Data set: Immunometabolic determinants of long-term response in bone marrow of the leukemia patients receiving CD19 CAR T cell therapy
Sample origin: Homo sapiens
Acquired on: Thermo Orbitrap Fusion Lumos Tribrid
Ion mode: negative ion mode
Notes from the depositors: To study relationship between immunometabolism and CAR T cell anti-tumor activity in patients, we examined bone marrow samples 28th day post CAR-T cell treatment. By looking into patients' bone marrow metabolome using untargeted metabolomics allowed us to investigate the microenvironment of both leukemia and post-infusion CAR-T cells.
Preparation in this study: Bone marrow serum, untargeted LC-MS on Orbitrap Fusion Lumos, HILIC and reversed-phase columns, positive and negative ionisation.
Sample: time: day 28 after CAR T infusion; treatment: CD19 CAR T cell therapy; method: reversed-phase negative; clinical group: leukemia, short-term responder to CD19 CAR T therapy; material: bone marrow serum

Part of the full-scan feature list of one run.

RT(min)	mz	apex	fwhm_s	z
10.21	392.8378	6.6e5	49	-
10.21	975.4916	2.7e5	20	-
10.21	441.0367	2.4e5	11	-
10.22	341.8574	1.0e6	57	-
10.22	391.8398	7.8e5	48	-
10.22	194.9243	5.0e5	95	-
10.22	952.4933	4.9e5	45	1
10.22	810.5659	4.9e5	65	1
10.22	343.8530	4.1e5	56	-
10.22	345.8343	3.2e5	9	-
10.22	870.5879	2.9e5	34	-
10.22	129.0557	2.9e5	11	-
10.22	571.0210	2.4e5	6	-
10.22	257.0041	2.4e5	14	-
10.23	393.8356	3.8e5	45	-
10.23	192.9894	2.9e5	24	-
10.23	422.9900	2.3e5	9	-
10.23	194.9881	2.2e5	6	-
10.24	284.2230	1.1e6	2	-
10.24	439.3434	6.3e5	3	-
10.24	261.9140	4.0e5	89	-
10.24	607.0219	3.2e5	6	-
10.24	495.0459	3.0e5	3	-
10.24	186.9988	2.7e5	9	-
10.24	621.0380	2.5e5	5	-
10.24	587.0352	2.4e5	3	-
10.24	328.9858	2.2e5	4	-
10.25	325.1845	2.4e5	6	-
10.26	437.3277	4.0e5	9	-
10.27	712.2622	1.2e6	7	-
10.27	735.2432	3.6e5	7	-
10.27	816.1844	2.3e5	4	-
10.28	636.2620	1.2e6	7	1
10.28	667.2552	6.8e5	5	-
10.28	734.2443	2.7e5	3	-
10.28	547.0021	2.5e5	12	-
10.28	666.2572	2.4e5	3	-
10.29	1321.8928	4.9e5	5	1
10.29	664.2571	2.6e5	4	-
10.29	505.2578	2.1e5	2	-
10.30	526.3153	7.8e5	7	-
10.30	493.0494	2.5e5	4	-
10.30	815.1866	2.4e5	2	-
10.31	279.2328	7.1e5	5	-
10.31	535.4006	6.8e5	2	-
10.31	435.3120	5.5e5	7	-
10.31	571.0404	2.6e5	9	-
10.32	173.0031	2.3e5	14	-
10.34	465.2860	8.8e5	3	1
10.34	997.6276	3.5e5	2	-
10.35	617.0249	2.0e5	6	-
10.36	479.3382	6.5e5	7	-
10.36	778.5575	2.2e5	4	-
10.36	595.0407	2.2e5	5	-
10.36	412.9867	2.1e5	4	-
10.37	557.0054	3.0e5	16	-
10.38	319.2645	7.7e5	2	-
10.38	389.2698	7.0e5	13	-
10.38	377.2696	3.1e5	3	-
10.38	545.0434	2.8e5	19	-
10.38	509.0436	2.5e5	5	-
10.38	441.0363	2.2e5	7	-
10.38	609.0180	2.1e5	4	-
10.39	505.3538	8.7e5	3	-
10.39	643.0404	3.0e5	19	-
10.39	816.5337	2.9e5	5	-
10.39	521.0436	2.7e5	4	-
10.39	364.9857	2.6e5	14	-
10.39	388.9860	2.2e5	9	-
10.40	461.3276	6.0e5	12	-
10.40	639.0286	2.3e5	9	-
10.42	551.0148	2.8e5	3	-
10.42	424.9869	2.5e5	8	-
10.42	581.0053	2.0e5	6	-
10.43	537.4163	7.6e5	2	-
10.43	567.0083	3.0e5	25	-
10.43	603.0091	2.4e5	6	-
10.44	515.0336	2.2e5	8	-
10.45	509.3444	1.2e6	19	-
10.45	164.9968	2.0e5	4	-
10.45	495.0458	2.0e5	4	-
10.47	457.3539	7.4e5	2	-
10.47	590.3468	4.8e5	7	-
10.47	154.9926	2.6e5	14	-
10.47	514.9955	2.3e5	6	-
10.47	573.0182	2.3e5	4	-
10.47	617.0256	2.3e5	3	-
10.48	367.2278	1.0e6	2	-
10.48	448.9867	2.2e5	5	-
10.49	369.3010	5.0e5	4	-
10.49	716.2934	3.7e5	17	-
10.49	547.0018	2.0e5	5	-
10.50	636.3503	4.8e5	20	-
10.50	464.3466	4.7e5	13	-
10.50	640.2934	3.5e5	13	-
10.50	597.0556	3.3e5	47	-
10.50	345.8343	2.6e5	11	-
10.50	121.0444	2.0e5	4	-
10.51	299.9463	2.9e5	8	-
10.52	625.0501	2.8e5	28	-
10.52	449.0434	2.4e5	12	-
10.53	319.2645	1.1e6	2	-
10.53	717.2927	4.1e5	16	-
10.53	300.9389	3.1e5	8	-
10.53	778.5574	2.9e5	9	-
10.53	749.5753	2.8e5	4	-
10.53	473.0434	2.2e5	6	-
10.53	521.0438	2.2e5	9	-
10.54	953.4995	2.3e5	3	-
10.55	558.3334	4.5e5	18	-
10.55	353.2698	4.2e5	4	-
10.55	425.3279	4.1e5	12	-
10.55	533.3849	3.9e5	15	-
10.55	493.0496	2.8e5	10	-
10.55	507.2240	2.7e5	4	-
10.55	647.0518	2.7e5	6	-
10.55	575.0534	2.6e5	3	-
10.55	422.9902	2.6e5	10	-
10.55	503.0343	2.4e5	3	-
10.57	553.3272	3.2e5	15	-
10.57	609.0386	2.9e5	5	-
10.57	103.9314	2.6e5	15	-
10.57	531.0467	2.5e5	3	-
10.58	661.0308	2.8e5	12	-
10.58	366.9829	2.3e5	17	-
10.59	552.3311	3.4e5	7	-
10.59	287.1137	2.4e5	5	-
10.60	449.3277	3.3e5	5	-
10.60	537.4164	3.3e5	3	-
10.60	462.2995	6.2e5	4	-
10.60	409.2964	5.5e5	3	-
10.61	571.0410	2.6e5	8	-
10.61	541.0506	2.3e5	4	-
10.61	243.0059	2.1e5	4	-
10.63	573.0378	2.1e5	4	-
10.64	507.3206	5.9e5	21	-
10.64	557.0054	3.1e5	4	-
10.64	395.0329	3.0e5	9	-
10.64	514.9956	2.7e5	8	-
10.64	615.0083	2.5e5	8	-
10.64	448.9866	2.3e5	5	-
10.65	306.9825	2.6e5	12	-
10.66	491.3742	9.2e5	3	-
10.66	307.0188	2.9e5	34	-
10.66	547.0019	2.7e5	8	-
10.66	294.9824	2.3e5	9	-
10.67	575.0534	3.0e5	7	-
10.67	617.0254	3.0e5	8	-
10.68	467.3743	1.0e6	5	1
10.68	345.2799	6.0e5	2	-
10.68	607.0220	3.3e5	26	-
10.68	285.0164	2.7e5	11	-
10.68	200.9980	2.6e5	3	-
10.68	625.0501	2.6e5	5	-
10.68	526.9961	2.4e5	5	-
10.68	159.0074	2.4e5	5	-
10.68	548.9992	2.4e5	6	-
10.68	412.9868	2.3e5	10	-
10.69	487.3422	3.4e5	9	-
10.70	437.3277	1.3e6	3	-
10.70	469.3538	8.9e5	2	-
10.70	277.0099	3.3e5	16	-
10.70	521.0439	2.3e5	5	-
10.73	451.3434	8.5e5	9	-
10.74	509.3847	1.0e6	6	-
10.74	261.0158	2.6e5	5	-
10.74	330.9825	2.2e5	4	-
10.75	388.9859	2.9e5	17	-
10.75	423.0272	2.9e5	16	-
10.75	185.0031	2.4e5	4	-
10.76	431.3171	1.1e6	4	-
10.76	422.9901	2.7e5	2	-
10.77	530.3255	8.2e5	9	-
10.77	793.5352	2.4e5	6	-
10.78	393.3011	8.9e5	4	-
10.78	178.2937	4.6e5	12	-
10.79	525.0372	2.8e5	5	-
10.79	405.3015	2.7e5	4	-
10.80	515.3742	1.1e6	3	-
10.80	466.3622	5.3e5	2	-
10.80	285.0163	3.0e5	6	-
10.82	550.9956	2.9e5	12	-
10.83	159.0663	2.8e5	16	-
10.83	533.3846	2.8e5	3	-
10.83	621.0383	2.7e5	6	-
10.84	591.0280	3.4e5	23	-
10.84	157.0506	2.8e5	5	-
10.84	287.1136	2.7e5	3	-
10.85	507.3691	5.5e5	9	-
10.87	581.0057	3.1e5	5	-
10.88	485.3848	9.8e5	2	-
10.88	369.1740	6.5e5	20	-
10.88	330.9823	3.4e5	7	-
10.88	470.9893	3.2e5	7	-
10.88	414.9843	3.1e5	6	-
10.88	548.9995	2.7e5	4	-
10.88	402.9840	2.7e5	5	-
10.88	473.0434	2.6e5	5	-
10.88	349.0294	2.5e5	6	-
10.89	412.9870	3.1e5	6	-
